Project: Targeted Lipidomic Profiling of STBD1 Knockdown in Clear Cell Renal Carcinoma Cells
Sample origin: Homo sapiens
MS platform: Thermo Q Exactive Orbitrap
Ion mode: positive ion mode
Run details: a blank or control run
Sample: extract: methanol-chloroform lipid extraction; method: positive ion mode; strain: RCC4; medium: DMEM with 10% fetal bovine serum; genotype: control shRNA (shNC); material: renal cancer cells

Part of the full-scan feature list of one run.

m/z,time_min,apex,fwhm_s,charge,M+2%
615.487,6.50,2.1e4,13,-,-
498.488,6.53,1.0e5,10,1,-
267.195,6.53,8.1e4,20,-,-
562.402,6.53,6.6e4,6,-,-
275.277,6.53,4.4e4,11,-,-
272.970,6.53,4.3e4,15,-,-
264.196,6.53,4.2e4,11,-,-
227.164,6.53,3.8e4,13,-,-
327.217,6.53,3.6e4,13,-,-
635.430,6.53,3.4e4,8,-,-
672.518,6.53,3.2e4,11,-,-
795.517,6.53,3.2e4,16,-,-
285.242,6.53,3.2e4,20,-,-
206.190,6.53,3.1e4,15,-,-
234.222,6.53,2.9e4,11,-,-
255.159,6.53,2.9e4,13,-,-
812.545,6.53,2.8e4,16,-,-
610.185,6.53,2.8e4,13,-,-
628.500,6.53,2.3e4,13,-,-
250.216,6.53,2.2e4,10,-,-
266.174,6.53,2.2e4,16,-,-
271.154,6.53,2.0e4,15,-,-
307.190,6.53,2.0e4,15,-,-
206.118,6.53,2.0e4,13,-,-
263.164,6.53,1.9e4,20,-,-
618.465,6.56,4.2e5,6,1,-
1356.803,6.56,4.1e5,8,1,35
492.324,6.56,3.7e5,6,1,-
1378.784,6.56,2.5e5,6,1,34
339.289,6.56,2.5e5,15,1,-
385.274,6.56,1.9e5,13,1,-
553.342,6.56,1.5e5,6,-,-
838.560,6.56,1.3e5,13,1,-
575.398,6.56,1.1e5,5,-,-
578.512,6.56,1.0e5,8,-,-
535.355,6.56,9.3e4,6,-,-
843.515,6.56,9.2e4,21,1,-
576.419,6.56,8.7e4,6,-,-
865.497,6.56,8.5e4,23,-,-
821.533,6.56,7.9e4,20,1,-
